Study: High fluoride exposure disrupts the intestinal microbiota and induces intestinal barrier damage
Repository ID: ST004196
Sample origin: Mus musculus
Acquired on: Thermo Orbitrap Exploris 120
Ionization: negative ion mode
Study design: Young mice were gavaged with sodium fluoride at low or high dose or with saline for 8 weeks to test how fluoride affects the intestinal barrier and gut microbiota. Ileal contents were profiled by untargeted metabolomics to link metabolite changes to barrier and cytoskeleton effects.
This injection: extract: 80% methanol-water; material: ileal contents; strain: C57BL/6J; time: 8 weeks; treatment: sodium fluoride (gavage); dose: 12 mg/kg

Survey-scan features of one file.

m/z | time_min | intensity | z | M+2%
924.908 | 0.58 | 8.4e5 | - | -
380.005 | 0.58 | 8.4e5 | - | -
756.899 | 0.58 | 8.3e5 | - | -
884.806 | 0.58 | 8.0e5 | - | -
800.845 | 0.58 | 7.9e5 | - | -
976.920 | 0.58 | 7.8e5 | - | -
312.018 | 0.58 | 7.3e5 | - | -
892.875 | 0.58 | 7.2e5 | - | -
834.839 | 0.58 | 6.8e5 | - | -
849.906 | 0.58 | 6.7e5 | - | -
832.874 | 0.58 | 6.6e5 | - | -
992.896 | 0.58 | 6.2e5 | - | -
727.390 | 0.58 | 6.2e5 | - | -
910.814 | 0.58 | 6.2e5 | - | -
806.867 | 0.58 | 6.2e5 | - | -
365.033 | 0.58 | 5.9e5 | - | -
884.889 | 0.58 | 5.6e5 | - | -
816.899 | 0.58 | 5.3e5 | - | -
839.815 | 0.58 | 5.3e5 | - | -
902.826 | 0.58 | 5.2e5 | - | -
858.798 | 0.58 | 5.2e5 | - | -
771.829 | 0.58 | 5.1e5 | - | -
787.885 | 0.58 | 4.8e5 | - | -
737.835 | 0.58 | 4.6e5 | - | -
516.982 | 0.58 | 4.5e5 | - | -
669.848 | 0.58 | 4.3e5 | - | -
889.868 | 0.58 | 4.2e5 | - | -
525.945 | 0.58 | 3.9e5 | - | -
704.805 | 0.58 | 2.3e6 | - | -
892.793 | 0.58 | 2.3e6 | 1 | 20
772.792 | 0.58 | 2.1e6 | - | -
840.780 | 0.58 | 1.7e6 | - | -
714.838 | 0.58 | 1.6e6 | 1 | -
748.832 | 0.58 | 1.6e6 | 1 | -
509.972 | 0.58 | 1.6e6 | - | -
577.960 | 0.58 | 1.6e6 | - | -
774.838 | 0.58 | 1.5e6 | - | -
960.781 | 0.58 | 1.5e6 | - | -
645.947 | 0.58 | 1.5e6 | - | -
713.934 | 0.58 | 1.4e6 | - | -
664.871 | 0.58 | 1.3e6 | - | -
680.845 | 0.58 | 1.3e6 | - | -
720.944 | 0.58 | 1.3e6 | - | -
782.826 | 0.58 | 1.3e6 | 1 | -
697.960 | 0.58 | 1.3e6 | - | -
441.985 | 0.58 | 1.2e6 | - | -
790.892 | 0.58 | 1.2e6 | - | -
373.997 | 0.58 | 1.1e6 | - | -
788.931 | 0.58 | 1.1e6 | - | -
638.864 | 0.58 | 1.1e6 | - | -
646.851 | 0.58 | 1.1e6 | - | -
856.918 | 0.58 | 1.1e6 | - | -
433.021 | 0.58 | 1.0e6 | - | -
842.826 | 0.58 | 1.0e6 | - | -
816.819 | 0.58 | 1.0e6 | - | -
908.766 | 0.58 | 1.0e6 | - | -
781.920 | 0.58 | 9.7e5 | - | -
790.811 | 0.58 | 9.0e5 | - | -
764.888 | 0.58 | 8.7e5 | - | -
866.870 | 0.58 | 8.6e5 | - | -
418.881 | 0.58 | 8.5e5 | - | -
798.879 | 0.58 | 8.2e5 | - | -
976.753 | 0.58 | 8.1e5 | - | -
722.907 | 0.58 | 8.0e5 | - | -
858.880 | 0.58 | 7.8e5 | - | -
244.031 | 0.58 | 7.7e5 | - | -
638.818 | 0.58 | 7.7e5 | - | -
918.799 | 0.58 | 7.3e5 | - | -
934.856 | 0.58 | 7.2e5 | 1 | -
395.979 | 0.58 | 7.1e5 | - | -
840.863 | 0.58 | 6.9e5 | - | -
900.864 | 0.58 | 6.8e5 | - | -
584.969 | 0.58 | 6.4e5 | - | -
797.894 | 0.58 | 6.1e5 | - | -
661.920 | 0.58 | 5.8e5 | - | -
729.906 | 0.58 | 5.6e5 | - | -
753.894 | 0.58 | 5.2e5 | - | -
942.842 | 0.58 | 5.0e5 | - | -
593.933 | 0.58 | 4.8e5 | - | -
74.763 | 0.58 | 4.7e5 | - | -
730.812 | 0.58 | 4.7e5 | - | -
968.850 | 0.58 | 4.4e5 | - | -
899.817 | 0.58 | 4.3e5 | - | -
636.818 | 0.59 | 1.9e6 | - | -
568.831 | 0.59 | 1.6e6 | - | -
500.843 | 0.59 | 1.5e6 | - | -
280.908 | 0.59 | 1.3e6 | - | -
196.946 | 0.59 | 1.0e6 | - | -
722.824 | 0.59 | 9.6e5 | - | -
432.856 | 0.59 | 8.9e5 | - | -
799.884 | 0.59 | 8.3e5 | - | -
774.792 | 0.59 | 6.8e5 | - | -
695.856 | 0.59 | 6.4e5 | - | -
883.844 | 0.59 | 5.8e5 | - | -
720.780 | 0.59 | 5.6e5 | - | -
350.893 | 0.59 | 5.3e5 | - | -
706.805 | 0.59 | 5.2e5 | - | -
238.023 | 0.59 | 5.1e5 | - | -
856.752 | 0.59 | 4.5e5 | - | -
783.911 | 0.59 | 4.2e5 | - | -
463.967 | 0.59 | 4.0e5 | - | -
722.945 | 0.59 | 3.9e5 | - | -
527.933 | 0.59 | 3.1e6 | - | -
459.945 | 0.59 | 2.8e6 | - | -
511.959 | 0.59 | 2.7e6 | - | -
335.008 | 0.59 | 2.6e6 | - | -
391.958 | 0.59 | 2.5e6 | - | -
402.995 | 0.59 | 2.3e6 | - | -
663.907 | 0.59 | 2.1e6 | - | -
470.983 | 0.59 | 1.7e6 | - | -
731.895 | 0.59 | 1.5e6 | - | -
486.957 | 0.59 | 1.2e6 | - | -
679.882 | 0.59 | 1.1e6 | - | -
350.981 | 0.59 | 9.1e5 | - | -
747.869 | 0.59 | 8.9e5 | - | -
815.856 | 0.59 | 8.8e5 | - | -
715.922 | 0.59 | 7.6e5 | - | -
306.010 | 0.59 | 6.1e5 | - | -
349.023 | 0.60 | 2.5e6 | - | -
289.986 | 0.60 | 2.4e6 | - | -
267.020 | 0.60 | 2.4e6 | - | -
323.971 | 0.60 | 2.2e6 | - | -
274.140 | 0.60 | 4.2e5 | - | -
272.086 | 0.60 | 3.3e6 | - | -
319.019 | 0.60 | 3.0e6 | - | -
200.017 | 0.60 | 2.6e6 | - | -
281.086 | 0.60 | 1.9e6 | - | -
236.015 | 0.60 | 1.3e6 | - | -
310.063 | 0.60 | 1.2e6 | - | -
194.103 | 0.60 | 1.2e6 | - | -
207.968 | 0.60 | 1.0e6 | - | -
590.193 | 0.60 | 5.6e5 | - | -
426.022 | 0.61 | 3.0e6 | - | -
301.008 | 0.61 | 2.9e6 | - | -
315.024 | 0.61 | 2.6e6 | - | -
259.054 | 0.61 | 2.2e6 | - | -
273.070 | 0.61 | 2.2e6 | - | -
214.033 | 0.61 | 2.1e6 | - | -
74.025 | 0.61 | 1.9e6 | - | -
439.054 | 0.61 | 1.8e6 | - | -
287.049 | 0.61 | 1.8e6 | - | -
300.081 | 0.61 | 1.7e6 | - | -
389.071 | 0.61 | 1.6e6 | - | -
334.125 | 0.61 | 1.1e6 | - | -
329.107 | 0.61 | 1.1e6 | - | -
273.112 | 0.61 | 9.1e5 | - | -
441.997 | 0.61 | 7.5e5 | - | -
476.103 | 0.61 | 6.0e5 | - | -
123.020 | 0.61 | 4.9e5 | - | -
433.059 | 0.61 | 4.5e5 | - | -
440.038 | 0.61 | 2.8e6 | - | -
325.124 | 0.61 | 2.0e6 | - | -
433.973 | 0.61 | 2.0e6 | - | -
558.988 | 0.61 | 1.9e6 | - | -
301.065 | 0.61 | 1.8e6 | - | -
311.109 | 0.61 | 1.7e6 | - | -
580.970 | 0.61 | 1.6e6 | - | -
690.010 | 0.61 | 1.5e6 | - | -
295.000 | 0.61 | 1.2e6 | - | -
270.076 | 0.61 | 1.2e6 | - | -
573.019 | 0.61 | 1.1e6 | - | -
646.113 | 0.61 | 1.1e6 | - | -
309.016 | 0.61 | 1.0e6 | - | -
314.993 | 0.61 | 9.0e5 | - | -
343.122 | 0.61 | 8.9e5 | - | -
288.974 | 0.61 | 7.6e5 | - | -
484.055 | 0.61 | 7.2e5 | - | -
670.025 | 0.61 | 7.0e5 | - | -
354.151 | 0.61 | 6.7e5 | - | -
79.958 | 0.61 | 6.7e5 | - | -
684.000 | 0.61 | 6.2e5 | - | -
161.056 | 0.61 | 6.1e5 | - | -
337.059 | 0.61 | 6.0e5 | - | -
374.159 | 0.61 | 5.9e5 | - | -
202.083 | 0.61 | 5.5e5 | - | -
560.986 | 0.61 | 5.3e5 | - | -
115.003 | 0.61 | 4.0e5 | - | -
114.019 | 0.61 | 3.9e5 | - | -
668.028 | 0.62 | 2.5e6 | - | -
328.962 | 0.62 | 1.8e6 | - | -
793.042 | 0.62 | 1.6e6 | - | -
349.183 | 0.62 | 1.5e6 | - | -
624.131 | 0.62 | 1.3e6 | - | -
257.044 | 0.62 | 1.2e6 | - | -
88.040 | 0.62 | 1.2e6 | - | -
315.080 | 0.62 | 1.2e6 | - | -
102.056 | 0.62 | 9.9e5 | - | -
379.043 | 0.62 | 9.0e5 | - | -
815.024 | 0.62 | 9.0e5 | - | -
475.958 | 0.62 | 8.3e5 | - | -
189.051 | 0.62 | 8.1e5 | - | -
330.958 | 0.62 | 8.1e5 | - | -
593.095 | 0.62 | 8.0e5 | - | -
188.067 | 0.62 | 6.2e5 | - | -
795.039 | 0.62 | 6.2e5 | - | -
411.992 | 0.62 | 5.8e5 | - | -
218.078 | 0.62 | 5.6e5 | - | -
771.127 | 0.62 | 4.8e5 | - | -
283.104 | 0.62 | 4.5e5 | - | -
203.020 | 0.62 | 4.0e5 | - | -
